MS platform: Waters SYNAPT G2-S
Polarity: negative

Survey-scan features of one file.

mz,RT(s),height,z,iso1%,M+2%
375.017,400,4.5e2,-,-,-
543.043,400,4.2e2,-,-,-
513.272,400,3.9e2,-,-,-
358.169,400,3.9e2,-,-,-
254.140,401,4.3e3,-,-,-
264.127,401,1.7e3,-,-,-
513.072,401,1.6e3,-,-,-
279.124,401,1.4e3,-,-,-
263.129,401,1.4e3,-,-,-
209.119,401,8.0e2,-,-,-
249.113,401,6.5e2,-,-,-
602.230,401,6.1e2,-,-,-
555.045,401,4.1e2,-,-,-
383.209,401,3.3e2,-,-,-
282.141,401,3.3e2,-,-,-
334.011,401,3.2e2,-,-,-
365.199,401,2.7e2,-,-,-
376.180,401,2.7e2,-,-,-
242.176,402,4.6e3,-,-,-
404.175,402,1.7e3,1,21,-
267.160,402,1.5e3,-,-,-
509.240,402,1.2e3,1,33,-
397.061,402,1.2e3,1,37,-
407.174,402,7.2e2,-,-,-
241.018,402,6.8e2,-,-,-
307.119,402,6.5e2,-,-,-
306.139,402,5.8e2,-,-,-
573.133,402,4.8e2,-,-,-
955.468,402,4.2e2,-,-,-
399.165,402,3.1e2,-,-,-
265.145,403,2.9e3,-,-,-
429.214,403,2.7e3,1,18,-
417.213,403,2.3e3,1,25,-
402.170,403,2.1e3,1,26,-
241.144,403,7.0e2,-,-,-
539.250,403,6.4e2,-,-,-
258.992,403,5.5e2,-,-,-
280.118,403,4.9e2,-,-,-
526.039,405,1.3e3,1,37,-
294.171,405,9.7e2,-,-,-
199.134,405,9.3e2,-,-,-
257.176,405,6.7e2,-,-,-
426.186,405,4.7e2,-,-,-
381.028,405,3.6e2,-,-,-
323.187,405,2.8e2,-,-,-
183.139,406,2.3e3,-,-,-
299.096,406,1.5e3,1,27,-
368.153,406,6.1e2,-,-,-
257.140,406,5.8e2,-,-,-
400.181,406,4.8e2,-,-,-
284.154,406,4.0e2,-,-,-
165.128,406,3.6e2,-,-,-
283.988,406,3.5e2,-,-,-
393.186,406,3.4e2,-,-,-
535.053,406,3.1e2,-,-,-
268.155,407,3.7e3,-,-,-
403.234,407,2.7e3,-,-,-
345.156,407,1.7e3,-,-,-
363.217,407,1.5e3,-,-,-
377.175,407,1.2e3,-,-,-
385.149,407,1.1e3,-,-,-
332.154,407,1.0e3,-,-,-
239.128,407,9.0e2,-,-,-
366.197,407,6.5e2,-,-,-
443.229,407,5.2e2,-,-,-
456.171,407,3.5e2,-,-,-
315.181,407,3.3e2,-,-,-
354.139,407,2.6e2,-,-,-
212.129,408,4.1e3,-,-,-
544.296,408,4.1e3,1,27,9
363.149,408,2.1e3,-,-,-
553.103,408,1.7e3,1,31,-
356.154,408,1.2e3,1,38,-
248.129,408,8.2e2,-,-,-
276.128,408,7.5e2,-,-,-
391.177,408,5.4e2,-,-,-
497.237,408,3.3e2,-,-,-
397.187,408,3.1e2,-,-,-
371.244,408,2.8e2,-,-,-
270.171,409,2.1e3,-,-,-
215.129,409,1.5e3,-,-,-
314.104,409,1.4e3,-,-,-
257.082,409,1.3e3,-,-,-
301.204,409,4.0e2,-,-,-
378.003,409,3.8e2,-,-,-
339.182,409,3.7e2,-,-,-
445.243,409,2.9e2,-,-,-
255.160,410,3.5e3,-,-,-
294.111,410,3.4e3,-,-,-
341.160,410,3.0e3,-,-,-
330.137,410,2.7e3,-,-,-
162.022,410,1.7e3,-,-,-
429.212,410,1.7e3,-,-,-
397.221,410,8.9e2,-,-,-
296.187,410,8.6e2,-,-,-
487.195,410,8.5e2,-,-,-
211.134,410,6.9e2,-,-,-
290.142,410,5.2e2,-,-,-
391.152,410,4.6e2,-,-,-
454.155,410,4.5e2,-,-,-
